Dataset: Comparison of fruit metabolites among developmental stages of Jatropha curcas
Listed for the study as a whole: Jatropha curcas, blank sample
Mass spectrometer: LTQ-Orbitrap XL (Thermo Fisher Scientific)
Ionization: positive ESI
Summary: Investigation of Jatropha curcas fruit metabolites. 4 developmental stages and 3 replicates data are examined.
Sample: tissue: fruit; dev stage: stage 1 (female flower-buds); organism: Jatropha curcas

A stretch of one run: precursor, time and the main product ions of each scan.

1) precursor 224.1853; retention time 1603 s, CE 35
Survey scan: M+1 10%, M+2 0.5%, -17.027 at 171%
> 50 %: 207.0828

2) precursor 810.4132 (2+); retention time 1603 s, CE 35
> 50 %: 680.0730 / 736.5897
10–50 %: 666.0969 / 737.5317 / 788.0812 / 801.6810 / 1164.4197 / 1165.5361
≤ 10 %: 681.0366 / 722.4571 / 723.1549 / 728.1583 / 793.1600 / 794.0128 / 1065.3918 / 1066.3544 / 1221.4800 / 1222.5521

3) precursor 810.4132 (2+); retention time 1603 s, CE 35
> 50 %: 680.5506 / 736.4883 / 737.2197 / 802.2130
10–50 %: 666.3762 / 679.9185 / 722.7664 / 788.5628 / 803.0168 / 1164.5208 / 1165.5294 / 1222.4445
≤ 10 %: 793.6724 / 995.4880 / 1065.3954 / 1066.4622 / 1166.4658 / 1221.4681

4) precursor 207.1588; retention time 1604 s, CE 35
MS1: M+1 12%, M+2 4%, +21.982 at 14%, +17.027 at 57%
> 50 %: 133.0133 / 151.0333
10–50 %: 89.0527 / 145.0527
≤ 10 %: 101.0887 / 189.2204 / 190.0328

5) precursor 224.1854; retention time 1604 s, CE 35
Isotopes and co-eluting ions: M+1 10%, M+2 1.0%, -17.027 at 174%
> 50 %: 207.0582

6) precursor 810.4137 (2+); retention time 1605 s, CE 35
> 50 %: 680.0823 / 736.3150 / 736.9186
10–50 %: 666.0572 / 681.2078 / 722.5856 / 737.5445 / 788.0540 / 801.9666 / 1065.4313 / 1164.4681 / 1165.5012 / 1221.5073
≤ 10 %: 789.0560 / 793.0431 / 994.4307 / 1066.4723 / 1222.4922

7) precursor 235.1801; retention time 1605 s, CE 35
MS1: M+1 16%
> 50 %: 86.0645 / 87.0668 / 166.0693
≤ 10 %: 151.1136

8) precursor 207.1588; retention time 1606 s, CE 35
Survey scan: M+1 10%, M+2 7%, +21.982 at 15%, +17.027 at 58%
> 50 %: 133.0237 / 151.0534
10–50 %: 89.0306 / 145.0221
≤ 10 %: 100.9552 / 107.1169 / 167.0177 / 189.1235 / 190.0744

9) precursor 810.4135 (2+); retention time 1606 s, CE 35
> 50 %: 680.0694 / 736.5800
10–50 %: 666.1232 / 737.5164 / 788.0723 / 801.7865 / 1164.4490 / 1165.5228
≤ 10 %: 681.0803 / 722.4523 / 723.1257 / 727.6860 / 793.2530 / 1065.4480 / 1066.5042 / 1166.5129 / 1221.5076 / 1222.5815

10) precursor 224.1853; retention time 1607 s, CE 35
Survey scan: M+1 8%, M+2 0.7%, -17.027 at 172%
> 50 %: 207.0951

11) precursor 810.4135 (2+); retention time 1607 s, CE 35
> 50 %: 736.8757
10–50 %: 666.5121 / 680.1750 / 723.1044 / 788.2255 / 801.8304 / 802.4729 / 1164.4912 / 1165.4945
≤ 10 %: 665.9081 / 681.0590 / 789.0722 / 793.7892 / 1065.4282 / 1066.4756 / 1166.4980 / 1221.5862 / 1222.5269

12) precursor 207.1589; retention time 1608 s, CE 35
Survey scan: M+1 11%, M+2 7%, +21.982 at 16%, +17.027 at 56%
> 50 %: 133.0551 / 151.0607
10–50 %: 89.0465 / 145.0427
≤ 10 %: 101.0669 / 107.0205 / 119.1024 / 166.8912 / 174.0538 / 190.1251

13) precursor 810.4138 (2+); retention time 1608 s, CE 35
> 50 %: 680.0602 / 736.4014 / 737.1237
10–50 %: 665.8552 / 666.5849 / 681.0607 / 722.6371 / 788.1043 / 801.7833 / 1065.4620 / 1164.4100 / 1165.4984 / 1221.5107
≤ 10 %: 728.0648 / 793.2593 / 994.4383 / 1166.4899 / 1222.5831

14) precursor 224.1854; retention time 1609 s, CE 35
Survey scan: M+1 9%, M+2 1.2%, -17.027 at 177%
> 50 %: 207.0468
≤ 10 %: 205.2429

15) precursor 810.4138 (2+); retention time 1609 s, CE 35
> 50 %: 680.1773 / 736.7178
10–50 %: 666.5293 / 681.0474 / 722.8065 / 737.5034 / 788.3010 / 801.8930 / 802.5800 / 1164.5237 / 1165.4969
≤ 10 %: 665.8766 / 789.0258 / 793.7004 / 1065.4164 / 1066.4705 / 1166.4951 / 1222.5266

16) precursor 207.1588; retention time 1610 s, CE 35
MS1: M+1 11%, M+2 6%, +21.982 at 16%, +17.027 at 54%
> 50 %: 133.0390 / 151.0480
10–50 %: 89.0260 / 145.0843 / 173.9752 / 190.0261
≤ 10 %: 100.9900 / 119.0274 / 146.0684 / 162.1121 / 167.0291 / 175.1059 / 189.1955

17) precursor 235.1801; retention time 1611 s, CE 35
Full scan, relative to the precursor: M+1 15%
> 50 %: 86.0455
≤ 10 %: 87.1021 / 166.0744

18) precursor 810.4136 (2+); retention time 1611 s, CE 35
> 50 %: 680.1207 / 736.7137
10–50 %: 666.3450 / 680.9733 / 722.6985 / 737.5082 / 788.2550 / 801.7936 / 802.4742 / 1164.4498 / 1165.5370
≤ 10 %: 789.0517 / 994.4117 / 1065.4885 / 1066.4952 / 1166.5222 / 1221.5045 / 1222.5492

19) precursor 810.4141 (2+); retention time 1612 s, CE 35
> 50 %: 736.5844
10–50 %: 666.1075 / 679.7747 / 680.5236 / 737.6013 / 788.0834 / 801.7852 / 1164.4396 / 1165.4679
≤ 10 %: 722.4328 / 723.0917 / 727.7577 / 793.4175 / 1065.4855 / 1066.4275 / 1166.5603 / 1221.4119 / 1222.4177

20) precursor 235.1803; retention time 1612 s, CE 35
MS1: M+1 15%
> 50 %: 86.0504
≤ 10 %: 87.0470 / 166.0473

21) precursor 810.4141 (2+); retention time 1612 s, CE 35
> 50 %: 736.6199
10–50 %: 666.0859 / 680.0672 / 681.1365 / 722.5531 / 737.6502 / 788.1161 / 801.7536 / 1164.5007 / 1165.5087
≤ 10 %: 788.9828 / 793.1901 / 802.5519 / 994.3311 / 1065.3760 / 1066.4385 / 1221.5222 / 1222.6388

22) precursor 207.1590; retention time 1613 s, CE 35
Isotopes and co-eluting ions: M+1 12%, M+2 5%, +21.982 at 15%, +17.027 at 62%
> 50 %: 133.1311 / 151.0686
10–50 %: 89.0684 / 145.0489 / 175.0892
≤ 10 %: 100.9949 / 107.0722 / 119.0756 / 147.1739 / 161.1046 / 173.9417 / 179.0849 / 189.0877

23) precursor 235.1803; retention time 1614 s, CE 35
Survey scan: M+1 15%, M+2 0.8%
> 50 %: 86.0466
≤ 10 %: 87.0858 / 166.0138

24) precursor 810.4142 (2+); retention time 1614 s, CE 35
> 50 %: 680.0660 / 736.3190 / 737.1317
10–50 %: 665.7998 / 666.5156 / 681.0095 / 722.6211 / 788.0201 / 793.6534 / 801.8196 / 802.5341 / 1164.4463 / 1165.5168 / 1221.4851
≤ 10 %: 1065.4949 / 1066.3932 / 1166.5732 / 1222.5271

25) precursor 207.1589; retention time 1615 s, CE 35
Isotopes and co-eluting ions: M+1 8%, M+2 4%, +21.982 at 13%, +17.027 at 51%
> 50 %: 133.0385 / 151.0995
10–50 %: 89.0993 / 145.0501 / 175.0296 / 189.0553
≤ 10 %: 100.9936 / 107.0739 / 147.1356 / 149.1039 / 161.1442 / 171.1320 / 174.0048 / 179.0386

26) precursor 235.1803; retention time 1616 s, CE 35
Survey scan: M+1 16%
> 50 %: 86.0346
≤ 10 %: 87.0581 / 166.0717

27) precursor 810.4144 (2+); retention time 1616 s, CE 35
> 50 %: 736.3002 / 737.0162
10–50 %: 666.1203 / 679.8317 / 680.4530 / 681.0929 / 723.1197 / 787.8170 / 788.5297 / 802.0427 / 1065.4355 / 1164.4688 / 1165.4662
≤ 10 %: 722.3350 / 738.1541 / 793.1807 / 1221.4490 / 1222.5529

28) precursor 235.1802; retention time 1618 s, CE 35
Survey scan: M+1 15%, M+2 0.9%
> 50 %: 86.0647
≤ 10 %: 87.0565 / 166.1694

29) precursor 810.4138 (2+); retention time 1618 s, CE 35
> 50 %: 736.5768
10–50 %: 666.0699 / 679.7900 / 680.5305 / 722.6772 / 737.5226 / 788.1003 / 801.9123 / 1164.4478 / 1165.5291
≤ 10 %: 788.9232 / 793.5549 / 994.3979 / 995.3873 / 1065.4559 / 1066.4326 / 1221.4834 / 1222.5973

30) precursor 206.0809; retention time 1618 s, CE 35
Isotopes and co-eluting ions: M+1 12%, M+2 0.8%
> 50 %: 174.0064
10–50 %: 146.0404

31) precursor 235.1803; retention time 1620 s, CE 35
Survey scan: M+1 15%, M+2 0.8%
> 50 %: 86.0438
≤ 10 %: 87.0587 / 166.1020

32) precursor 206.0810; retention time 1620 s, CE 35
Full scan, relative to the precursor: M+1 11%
> 50 %: 174.0399
10–50 %: 146.0205
≤ 10 %: 133.1224 / 145.0425 / 151.1172 / 175.0334

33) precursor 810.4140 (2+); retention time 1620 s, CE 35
> 50 %: 680.5618 / 736.3884 / 737.0538 / 802.0760
10–50 %: 666.1305 / 679.8173 / 722.6956 / 788.4069 / 1164.4207 / 1165.4891
≤ 10 %: 787.7620 / 794.2217 / 802.9810 / 1065.3876 / 1066.4606 / 1166.5370 / 1221.5876 / 1222.4736

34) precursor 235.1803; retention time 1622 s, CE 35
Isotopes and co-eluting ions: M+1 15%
> 50 %: 86.0394
≤ 10 %: 87.1225 / 166.1187

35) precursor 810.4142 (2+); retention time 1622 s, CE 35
> 50 %: 680.0532 / 736.3403 / 737.1779
10–50 %: 666.0966 / 681.0588 / 722.6080 / 788.0488 / 793.5349 / 802.0114 / 1065.3904 / 1164.4900 / 1165.5004 / 1221.5597
≤ 10 %: 801.3590 / 994.4370 / 1066.4814 / 1166.4496 / 1222.5054

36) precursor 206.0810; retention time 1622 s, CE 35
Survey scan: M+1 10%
> 50 %: 174.0990
10–50 %: 146.0326

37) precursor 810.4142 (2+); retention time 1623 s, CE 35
> 50 %: 680.1014 / 736.3860 / 737.1238
10–50 %: 665.9000 / 666.5711 / 680.9117 / 722.3981 / 788.0671 / 801.7999 / 1065.4023 / 1164.4386 / 1165.4814 / 1221.4656
≤ 10 %: 723.0021 / 793.1415 / 802.5882 / 1066.4512 / 1222.4784

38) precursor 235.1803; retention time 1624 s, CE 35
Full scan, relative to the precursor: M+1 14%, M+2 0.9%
> 50 %: 86.0398
≤ 10 %: 87.0755 / 166.0526

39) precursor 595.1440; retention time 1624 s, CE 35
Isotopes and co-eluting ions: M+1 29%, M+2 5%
> 50 %: 287.1103
≤ 10 %: 291.0880 / 309.1246

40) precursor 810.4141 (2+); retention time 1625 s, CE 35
> 50 %: 680.0750 / 736.3201 / 737.1442
10–50 %: 666.1027 / 680.9897 / 722.6277 / 787.8307 / 788.6160 / 793.0994 / 801.8951 / 1065.4441 / 1164.5465 / 1165.5122 / 1221.4324 / 1222.4769
≤ 10 %: 994.3963 / 1066.4642 / 1166.6310

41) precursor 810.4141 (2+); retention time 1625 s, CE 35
> 50 %: 680.0441 / 736.3524 / 737.0532
10–50 %: 666.0482 / 681.0744 / 722.3794 / 723.0867 / 788.0257 / 801.7993 / 802.5433 / 1065.3783 / 1164.4771 / 1165.4911 / 1221.5330
≤ 10 %: 738.0707 / 788.9460 / 1066.4862 / 1222.5994

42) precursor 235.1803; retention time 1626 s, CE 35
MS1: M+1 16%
> 50 %: 86.0425
≤ 10 %: 87.0409 / 166.0205

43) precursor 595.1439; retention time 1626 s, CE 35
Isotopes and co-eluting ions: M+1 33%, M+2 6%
> 50 %: 287.1227
≤ 10 %: 291.0948

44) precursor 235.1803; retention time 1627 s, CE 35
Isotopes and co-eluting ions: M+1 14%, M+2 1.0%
> 50 %: 86.0656
≤ 10 %: 87.0515 / 166.1452

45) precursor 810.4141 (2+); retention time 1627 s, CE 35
> 50 %: 736.5554
10–50 %: 679.9312 / 680.6163 / 722.6464 / 737.6714 / 788.0986 / 801.9707 / 1164.4218 / 1165.5042
≤ 10 %: 665.7451 / 666.5353 / 789.0983 / 793.6104 / 994.3589 / 1065.5352 / 1066.4370 / 1221.5353 / 1222.5264

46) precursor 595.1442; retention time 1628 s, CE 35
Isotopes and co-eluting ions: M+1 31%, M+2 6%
> 50 %: 287.0681
≤ 10 %: 309.1606

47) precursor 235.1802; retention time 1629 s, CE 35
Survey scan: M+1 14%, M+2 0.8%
> 50 %: 86.0155
≤ 10 %: 87.0463 / 166.0984

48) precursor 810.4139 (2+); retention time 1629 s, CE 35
> 50 %: 736.6168
10–50 %: 666.0700 / 679.8610 / 680.5165 / 722.6360 / 737.6044 / 788.0934 / 802.0163 / 1164.4425 / 1165.5334
≤ 10 %: 681.5900 / 793.1650 / 793.9802 / 1065.4291 / 1066.4353 / 1166.5094 / 1221.5227 / 1222.5392

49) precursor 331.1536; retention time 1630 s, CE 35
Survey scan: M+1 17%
> 50 %: 313.1076
10–50 %: 151.1083 / 189.1581 / 285.1093 / 287.1641
≤ 10 %: 137.0842 / 207.0811 / 281.1912

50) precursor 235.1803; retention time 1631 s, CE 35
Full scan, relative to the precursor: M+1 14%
> 50 %: 86.0514
≤ 10 %: 87.0647 / 166.1627

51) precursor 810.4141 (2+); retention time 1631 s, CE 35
> 50 %: 736.6274
10–50 %: 666.1203 / 679.8098 / 680.5836 / 722.6674 / 737.6219 / 801.9020 / 1164.4683 / 1165.4695
≤ 10 %: 787.8141 / 788.5533 / 793.2261 / 994.4189 / 1065.4700 / 1066.5220 / 1166.5585 / 1221.4761 / 1222.5530

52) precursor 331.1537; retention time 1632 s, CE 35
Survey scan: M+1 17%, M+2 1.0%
> 50 %: 313.1584
10–50 %: 151.1078 / 189.1236 / 285.1374 / 287.2223
≤ 10 %: 207.0847 / 281.1249

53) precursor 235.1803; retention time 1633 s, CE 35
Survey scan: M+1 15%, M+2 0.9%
> 50 %: 86.0456
≤ 10 %: 87.0677 / 166.0758

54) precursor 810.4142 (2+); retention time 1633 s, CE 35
> 50 %: 680.0744 / 736.6072
10–50 %: 666.0626 / 681.1269 / 722.6058 / 737.5389 / 787.9568 / 801.8412 / 1164.4106 / 1165.4828
≤ 10 %: 788.7722 / 794.0141 / 802.4952 / 1065.4385 / 1066.4456 / 1166.4994 / 1221.4683 / 1222.5581

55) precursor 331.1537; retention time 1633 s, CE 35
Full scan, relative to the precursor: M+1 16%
> 50 %: 313.0953
10–50 %: 151.0538 / 189.0651 / 285.2203 / 287.1317
≤ 10 %: 207.1801 / 255.0716 / 281.2368

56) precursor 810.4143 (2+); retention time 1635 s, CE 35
> 50 %: 680.0647 / 736.3723 / 737.0626
10–50 %: 666.0909 / 680.9720 / 722.6155 / 787.8846 / 788.6089 / 802.1300 / 1065.4429 / 1164.5170 / 1165.4851 / 1221.4399
≤ 10 %: 738.0944 / 801.4415 / 994.3878 / 1066.4601 / 1222.5361

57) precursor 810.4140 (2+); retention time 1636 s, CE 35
> 50 %: 680.0846 / 736.3544 / 737.0634
10–50 %: 666.1315 / 681.0751 / 722.6042 / 787.8632 / 788.6511 / 801.8013 / 1065.4524 / 1164.4478 / 1165.4788 / 1221.5391
≤ 10 %: 727.6487 / 738.0944 / 994.4133 / 1166.4785 / 1222.4911

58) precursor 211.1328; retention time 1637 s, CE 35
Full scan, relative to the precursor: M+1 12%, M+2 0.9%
> 50 %: 193.0939
10–50 %: 175.0702
≤ 10 %: 80.9815 / 83.0337 / 95.0562 / 110.9267 / 147.0927 / 157.0965 / 194.1154

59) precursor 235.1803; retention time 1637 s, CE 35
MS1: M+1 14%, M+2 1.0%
> 50 %: 86.0372
≤ 10 %: 87.0658 / 166.1493

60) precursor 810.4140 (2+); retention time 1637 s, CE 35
> 50 %: 736.7519 / 802.2411
10–50 %: 666.4659 / 680.2212 / 680.9999 / 722.9255 / 737.5761 / 788.2291 / 1164.4618 / 1165.5032
≤ 10 %: 665.8122 / 789.0161 / 995.3945 / 1065.4221 / 1066.4209 / 1166.6287 / 1221.5405 / 1222.5239

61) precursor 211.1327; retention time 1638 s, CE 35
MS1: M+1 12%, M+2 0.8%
> 50 %: 193.0764
10–50 %: 175.0670
≤ 10 %: 81.0663 / 83.0833 / 95.0350 / 110.9723 / 147.1399 / 157.1570 / 194.1118

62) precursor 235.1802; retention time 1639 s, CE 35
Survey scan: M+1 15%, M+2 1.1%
> 50 %: 86.0545
≤ 10 %: 87.0586 / 166.0463

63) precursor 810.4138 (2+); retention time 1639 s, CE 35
> 50 %: 736.6747
10–50 %: 666.5860 / 679.8533 / 680.5272 / 722.7165 / 737.4932 / 788.2100 / 801.8288 / 802.5624 / 1164.4592 / 1165.4512
≤ 10 %: 665.8309 / 789.0726 / 1065.5074 / 1066.4456 / 1166.5221 / 1221.4900 / 1222.5881

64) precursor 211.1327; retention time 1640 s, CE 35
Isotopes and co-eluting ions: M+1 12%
> 50 %: 193.1141
10–50 %: 175.0775
≤ 10 %: 81.0189 / 83.0886 / 95.1153 / 110.9438 / 147.1792 / 157.0968 / 194.1394

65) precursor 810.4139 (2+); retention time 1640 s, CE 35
> 50 %: 680.6097 / 736.3209 / 737.0791
10–50 %: 666.0945 / 679.8206 / 722.5759 / 787.8511 / 788.6471 / 801.7822 / 1065.4666 / 1164.4817 / 1165.4735 / 1221.4983
≤ 10 %: 738.0486 / 793.6373 / 994.4951 / 1166.4369 / 1222.5303

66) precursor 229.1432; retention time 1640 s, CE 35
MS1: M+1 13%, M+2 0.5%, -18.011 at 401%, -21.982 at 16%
> 50 %: 211.0988

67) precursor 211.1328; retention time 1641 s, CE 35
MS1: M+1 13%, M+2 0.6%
> 50 %: 193.1380
10–50 %: 175.1348
≤ 10 %: 81.0234 / 111.0889 / 157.1607 / 194.2424

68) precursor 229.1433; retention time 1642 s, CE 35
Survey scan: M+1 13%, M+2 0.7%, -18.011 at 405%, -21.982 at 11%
> 50 %: 211.0988

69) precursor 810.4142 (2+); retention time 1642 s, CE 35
> 50 %: 736.5922
10–50 %: 679.8054 / 680.4982 / 722.6387 / 737.5734 / 788.0468 / 801.7261 / 1164.4021 / 1165.5107
≤ 10 %: 665.7809 / 666.5617 / 789.0239 / 793.0953 / 994.4421 / 1065.4282 / 1066.3912 / 1221.4065 / 1222.5266

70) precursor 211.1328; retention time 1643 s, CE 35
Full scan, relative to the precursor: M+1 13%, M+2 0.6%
> 50 %: 194.0916
10–50 %: 176.1139
≤ 10 %: 112.0486 / 158.1401

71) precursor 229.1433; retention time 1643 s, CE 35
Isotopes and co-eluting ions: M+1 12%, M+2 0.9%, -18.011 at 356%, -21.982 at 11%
> 50 %: 211.1255

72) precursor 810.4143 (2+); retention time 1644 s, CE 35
> 50 %: 736.5926
10–50 %: 680.0803 / 681.0914 / 722.6744 / 737.5732 / 788.0748 / 801.9023 / 1164.4766 / 1165.4924
≤ 10 %: 665.8724 / 666.6418 / 788.9819 / 793.6793 / 994.4088 / 1065.5146 / 1066.5115 / 1221.5222 / 1222.5551

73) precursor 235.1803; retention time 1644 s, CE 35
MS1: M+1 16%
> 50 %: 86.0539 / 166.0957
10–50 %: 87.0805
≤ 10 %: 151.0708 / 221.0792

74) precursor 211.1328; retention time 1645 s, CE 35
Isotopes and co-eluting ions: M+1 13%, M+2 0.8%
> 50 %: 193.1030
10–50 %: 175.0954
≤ 10 %: 81.0337 / 83.0428 / 95.0187 / 110.9526 / 157.1246 / 194.1171
